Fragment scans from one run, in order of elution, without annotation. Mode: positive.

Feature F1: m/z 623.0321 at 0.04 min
strong (>30%): 477.987 540.006 558.016 623.032
medium (5-30%): 125.992 289.944 331.955 351.961 353.955 393.971 413.979 415.971 455.987 457.985 475.994 478.985 541.010
weak (<5%): 333.950

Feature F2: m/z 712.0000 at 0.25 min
strong (>30%): 221.020 280.094
medium (5-30%): 104.107 158.967 165.989 169.989 185.962 226.951 230.999 232.896 237.002 237.976 242.932 281.098 296.063 305.963 362.933 410.001

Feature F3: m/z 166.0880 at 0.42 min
strong (>30%): 103.056 120.082
medium (5-30%): 104.060 121.086
weak (<5%): 95.061 105.064 120.005 120.044 121.036 143.001 144.088

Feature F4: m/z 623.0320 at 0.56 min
strong (>30%): 477.989 540.006 558.017 623.032
medium (5-30%): 289.946 331.952 351.960 393.969 413.976 415.972 455.986 457.975 475.994 541.009
weak (<5%): 274.929 353.958 478.991 559.022

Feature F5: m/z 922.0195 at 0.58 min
strong (>30%): 922.018
medium (5-30%): 104.110 280.092
weak (<5%): 120.991 176.024 187.078 221.020 222.038 280.045 320.013 618.194 906.066

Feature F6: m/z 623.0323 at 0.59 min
strong (>30%): 477.988 540.005 558.017 623.032
medium (5-30%): 287.947 289.943 290.928 331.953 351.960 393.971 413.979 415.968 455.986 457.980 475.994 478.983 541.010
weak (<5%): 245.940

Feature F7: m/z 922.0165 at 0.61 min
strong (>30%): 922.019
medium (5-30%): 221.008 280.077 789.994
weak (<5%): 191.006 226.019 255.041 789.938

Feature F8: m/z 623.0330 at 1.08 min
strong (>30%): 477.989 540.007 558.016 623.032
medium (5-30%): 289.944 331.954 351.960 353.955 393.970 413.974 415.974 455.988 457.980 475.993 541.007
weak (<5%): 290.927 373.965 391.973

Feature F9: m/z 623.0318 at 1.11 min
strong (>30%): 477.988 540.006 558.019 623.034
medium (5-30%): 287.945 289.943 290.929 331.951 351.961 353.959 393.970 413.976 415.972 455.987 457.985 475.995 478.981 541.006

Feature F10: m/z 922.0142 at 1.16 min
strong (>30%): 922.020
medium (5-30%): 790.001
weak (<5%): 301.134

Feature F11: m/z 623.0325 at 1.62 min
strong (>30%): 477.988 540.005 558.018 623.033
medium (5-30%): 289.943 331.952 333.948 351.959 353.959 393.969 413.976 415.971 455.988 457.986 475.996 541.004
weak (<5%): 329.959 478.981

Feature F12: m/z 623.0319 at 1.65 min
strong (>30%): 477.987 540.007 558.020 623.031
medium (5-30%): 269.936 289.946 290.926 331.952 351.959 353.958 373.966 393.970 413.978 415.972 455.986 457.979 475.996 541.009

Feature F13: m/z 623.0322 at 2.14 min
strong (>30%): 477.990 540.006 558.017 623.033
medium (5-30%): 287.948 289.948 331.954 351.961 393.970 413.976 415.973 455.987 457.977 475.993 541.010
weak (<5%): 269.941 333.945 478.991

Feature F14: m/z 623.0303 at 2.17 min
strong (>30%): 477.987 540.007 558.017 623.033
medium (5-30%): 287.950 289.943 290.931 291.940 331.952 351.959 393.971 413.974 415.976 455.987 457.989 475.994 541.007
weak (<5%): 352.945

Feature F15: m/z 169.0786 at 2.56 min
strong (>30%): 169.076
medium (5-30%): 115.038 141.061

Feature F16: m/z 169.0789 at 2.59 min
strong (>30%): 169.079
medium (5-30%): 96.083 115.036 115.056 142.062
weak (<5%): 140.051

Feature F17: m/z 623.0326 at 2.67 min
strong (>30%): 477.988 540.006 558.016 623.033
medium (5-30%): 289.939 290.928 331.957 333.948 351.960 352.946 393.971 413.978 415.972 455.985 457.983 475.994 478.993 541.012

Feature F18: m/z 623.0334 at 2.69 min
strong (>30%): 477.988 540.005 558.016 623.033
medium (5-30%): 289.942 331.956 351.958 373.961 393.969 413.974 415.971 455.990 457.987 475.994 541.010
weak (<5%): 125.994 291.939 478.992

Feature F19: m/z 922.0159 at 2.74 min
strong (>30%): 922.020
medium (5-30%): 301.040 301.071 303.076
weak (<5%): 146.070 302.076 541.008 789.926

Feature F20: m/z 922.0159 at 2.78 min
strong (>30%): 922.018
medium (5-30%): 301.032 301.069
weak (<5%): 342.166 373.141 383.194 399.167 432.142 465.111 467.114 481.102 503.083 504.089 509.103 557.178 677.982 765.453 789.977

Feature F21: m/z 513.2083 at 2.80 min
strong (>30%): 183.044 208.136 210.152
medium (5-30%): 123.120 126.019 133.104 135.124 151.114 152.086 153.119 159.127 180.138 182.155 187.137 209.122 226.145 333.146 335.149

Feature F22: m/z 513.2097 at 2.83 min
strong (>30%): 180.139 182.152 183.043 208.134 210.150
medium (5-30%): 123.123 126.021 133.105 135.120 151.115 153.124 184.039 184.076 187.124 198.149 209.138 226.141 335.160

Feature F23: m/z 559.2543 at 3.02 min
strong (>30%): 183.046 208.171 254.176
medium (5-30%): 126.024 137.139 179.138 184.056 209.172 226.157 226.182 227.178 236.160 255.157 255.180 272.191 361.176 379.189 381.200

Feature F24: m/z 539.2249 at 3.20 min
strong (>30%): 183.044 208.172 236.165
medium (5-30%): 105.075 126.025 135.120 149.137 161.134 177.125 179.142 184.057 184.077 206.153 209.178 234.142 237.165 331.191 361.176

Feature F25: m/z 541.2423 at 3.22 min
strong (>30%): 183.044 208.168 234.148 236.163
medium (5-30%): 126.023 135.082 149.137 159.118 161.135 177.129 179.141 206.155 224.163 235.155 237.173 252.167 271.203 359.165

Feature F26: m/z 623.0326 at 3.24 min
strong (>30%): 477.990 540.006 558.017 623.034
medium (5-30%): 287.947 289.947 290.927 331.953 351.960 393.969 395.963 413.977 415.971 455.987 457.977 475.994 541.009
weak (<5%): 353.949

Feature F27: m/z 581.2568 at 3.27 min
strong (>30%): 405.223
medium (5-30%): 184.075 399.120 400.136 406.228 407.222 417.139 579.186 581.264
weak (<5%): 184.048 204.070 214.121 217.036 329.216 401.118 418.142 459.142 495.182

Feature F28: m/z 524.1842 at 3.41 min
strong (>30%): 344.121 362.129 524.178
medium (5-30%): 126.003 126.023 175.140 203.105 203.146 221.153 243.139 345.120 346.121 360.109 362.085 363.137 364.126 380.135 385.147

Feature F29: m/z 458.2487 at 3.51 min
strong (>30%): 184.074
medium (5-30%): 104.108 125.001 165.093 166.097 426.220
weak (<5%): 137.096 165.054 185.071 186.084 201.130 211.150 243.162 247.101 376.197 394.199 408.218 456.210

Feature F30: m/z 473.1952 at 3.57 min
strong (>30%): 126.025 194.187 240.196 330.172
medium (5-30%): 109.106 121.105 129.096 138.128 177.163 195.193 223.164 264.195 266.205 284.213 302.174 331.158 331.183 348.185

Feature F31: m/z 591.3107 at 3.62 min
strong (>30%): 466.295 591.315
medium (5-30%): 124.091 126.025 174.088 184.072 187.146 241.113 368.122 407.240 408.244 463.249 463.285 464.273 464.310 467.296 588.314 589.324

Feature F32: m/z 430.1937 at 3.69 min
strong (>30%): 317.109
medium (5-30%): 159.122 170.042 171.048 184.077 188.067 204.140 271.108 287.111 299.100 318.110 412.192 430.198
weak (<5%): 170.077 204.069 333.245 427.267 428.202

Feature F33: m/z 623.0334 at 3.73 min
strong (>30%): 477.990 540.007 558.017 623.033
medium (5-30%): 289.948 290.926 291.943 331.955 351.960 393.970 413.976 415.974 455.989 457.991 475.995 478.992 541.008 559.019

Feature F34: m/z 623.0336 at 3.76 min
strong (>30%): 477.991 540.007 558.014 623.030
medium (5-30%): 289.947 331.951 351.954 353.955 393.970 395.968 413.972 415.971 455.985 457.983 475.994 541.005
weak (<5%): 333.948 478.978

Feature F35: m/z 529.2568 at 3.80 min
strong (>30%): 148.005 335.238
medium (5-30%): 126.023 179.183 184.077 197.134 208.060 209.139 213.133 227.144 245.136 260.154 333.221 345.166 351.220 352.140 368.153 460.258

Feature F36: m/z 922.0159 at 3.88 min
strong (>30%): 922.018
medium (5-30%): 478.262
weak (<5%): 168.089 184.073 208.068 279.146 288.214 418.231 457.217 460.229 461.258 479.280 517.232 518.264 536.258 550.302 555.283 591.220

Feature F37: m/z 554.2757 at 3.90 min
strong (>30%): 148.005 184.075 518.248 536.239
medium (5-30%): 204.089 372.153 390.146 411.257 412.238 427.251 429.244 430.262 482.235 500.241 501.249 536.183 537.238 552.234

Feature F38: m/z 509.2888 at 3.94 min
strong (>30%): 126.024 259.190 384.272 385.279 487.169 509.284
medium (5-30%): 144.102 171.087 177.162 184.078 195.175 240.193 297.192 330.173 333.233 348.187 351.236 383.285

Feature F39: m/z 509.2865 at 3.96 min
strong (>30%): 126.025 171.077 227.147 335.235 384.278
medium (5-30%): 121.102 148.007 169.103 183.117 199.151 209.130 253.142 253.169 259.185 353.250 460.240 478.263 509.285

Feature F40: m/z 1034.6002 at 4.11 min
strong (>30%): 462.266 463.270 480.276 498.287
medium (5-30%): 337.252 464.267 481.280 499.290 516.297 1031.594 1032.599
weak (<5%): 319.242 338.255 465.270 482.279 500.289 517.302 518.301

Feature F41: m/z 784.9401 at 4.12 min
strong (>30%): 462.266 480.275 538.281 539.283
medium (5-30%): 337.251 413.264 463.271 464.269 481.282 498.287 499.290 502.260 516.301 520.269 521.271 540.283
weak (<5%): 482.281 484.249

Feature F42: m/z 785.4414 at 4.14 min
strong (>30%): 462.267 480.276 538.281 539.284
medium (5-30%): 337.251 338.257 413.268 463.269 464.271 481.277 498.288 499.287 502.261 516.292 520.269 521.275 540.282
weak (<5%): 395.252

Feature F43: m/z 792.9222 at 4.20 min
strong (>30%): 462.266 463.268 480.277 538.280
medium (5-30%): 337.248 338.258 464.267 481.285 498.286 500.213 501.199 520.279 539.292 554.243 560.263
weak (<5%): 319.242 516.301 518.233

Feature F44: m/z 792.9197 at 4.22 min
strong (>30%): 462.266 463.265 480.277
medium (5-30%): 337.247 338.256 464.265 481.279 498.294 499.285 500.212 520.275 538.277 539.279 560.265
weak (<5%): 501.218 516.298 518.225 554.254

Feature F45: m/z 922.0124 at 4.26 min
strong (>30%): 462.268 922.007
medium (5-30%): 337.254 463.252 480.280
weak (<5%): 227.144 319.151 338.266 339.264 357.273 375.299 393.290 411.305 462.175 481.280 498.293 677.979 789.978

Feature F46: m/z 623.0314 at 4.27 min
strong (>30%): 477.989 540.006 558.017 623.031
medium (5-30%): 287.949 289.944 311.947 331.952 351.961 353.956 393.969 413.976 415.971 455.987 457.984 475.993 478.987 541.009

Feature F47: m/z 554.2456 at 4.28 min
strong (>30%): 554.246
medium (5-30%): 184.074 536.233
weak (<5%): 104.102 109.102 125.009 126.024 148.004 185.070 500.206 501.203 518.221 519.224 520.220 536.128 537.182 537.240 538.201

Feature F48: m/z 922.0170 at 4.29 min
strong (>30%): 922.015
medium (5-30%): 462.262 480.245 480.276 789.989
weak (<5%): 173.097 241.194 257.251 337.250 338.259 354.173 462.195 463.276 464.259 498.302 520.279 538.266 677.978

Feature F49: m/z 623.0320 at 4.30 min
strong (>30%): 477.989 540.006 558.016 623.030
medium (5-30%): 287.948 289.945 331.953 351.960 393.971 413.976 415.972 455.989 457.984 475.992 478.983 541.009
weak (<5%): 353.952 395.968

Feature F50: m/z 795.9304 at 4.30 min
strong (>30%): 462.265 463.270 538.278
medium (5-30%): 126.025 337.249 413.258 464.271 480.276 481.279 498.283 500.217 502.263 516.297 520.269 539.283 554.251 560.263
weak (<5%): 521.276

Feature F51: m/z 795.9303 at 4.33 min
strong (>30%): 462.265 463.273 538.280
medium (5-30%): 337.252 464.244 464.270 480.270 481.290 482.280 484.255 498.288 502.254 520.268 539.279 540.263 554.247 560.266 561.272

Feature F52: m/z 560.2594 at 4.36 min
strong (>30%): 560.263
medium (5-30%): 148.006 184.078 290.214 375.212 398.193 500.232 524.226 554.245 557.252 558.229
weak (<5%): 337.250 376.220 430.223 436.319 516.181 525.247 555.253

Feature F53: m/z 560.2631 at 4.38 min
strong (>30%): 560.265
medium (5-30%): 148.005 184.075 554.241
weak (<5%): 161.111 165.054 189.127 285.173 337.251 398.203 506.230 522.239 524.244 525.243 536.242 555.245 557.243 558.250

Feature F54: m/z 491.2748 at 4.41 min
strong (>30%): 159.056 285.194 359.231
medium (5-30%): 131.094 147.992 148.007 168.078 184.076 219.075 233.084 250.155 285.147 286.200 351.204 359.139 360.234 361.246 476.229

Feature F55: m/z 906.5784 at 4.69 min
strong (>30%): 464.280
medium (5-30%): 465.288 466.278 482.297
weak (<5%): 126.024 184.075 201.160 208.065 215.179 321.242 339.273 340.276 354.174 464.150 465.176 483.302 486.277 500.302

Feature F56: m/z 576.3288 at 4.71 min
strong (>30%): 184.074
medium (5-30%): 104.109 185.078 538.248
weak (<5%): 125.003 133.105 184.016 258.108 308.164 462.265 476.244 502.265 520.244 520.313 539.250 556.252 558.321 576.323

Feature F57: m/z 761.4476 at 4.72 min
strong (>30%): 184.075 464.276 522.287
medium (5-30%): 148.004 462.270 463.251 465.277 466.278 482.300 486.253 487.265 498.284 499.295 504.245 504.282 505.290 523.278 524.282

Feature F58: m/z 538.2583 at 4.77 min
strong (>30%): 184.075 538.251
medium (5-30%): 104.113 148.005 484.246 502.239 518.319 520.240 521.242
weak (<5%): 105.075 157.105 185.078 189.168 211.153 258.106 413.250 503.201 503.241

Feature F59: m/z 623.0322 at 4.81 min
strong (>30%): 477.992 540.007 558.018 623.032
medium (5-30%): 269.937 289.944 331.955 333.952 351.963 393.969 395.968 413.976 415.973 455.986 457.985 475.993 478.982 541.009

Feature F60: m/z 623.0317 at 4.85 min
strong (>30%): 477.989 540.006 623.031
medium (5-30%): 289.945 331.956 351.960 353.958 373.967 393.971 413.976 415.972 455.989 457.981 475.995 541.006 558.018 559.026
weak (<5%): 478.986

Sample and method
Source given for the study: animalia
Instrument: maXis
Preparation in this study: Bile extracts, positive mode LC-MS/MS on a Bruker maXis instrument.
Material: bile
Method: positive mode LC-MS/MS, maXis
Study: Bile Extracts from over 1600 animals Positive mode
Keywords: Bile Acids, Animals, Bile Salts
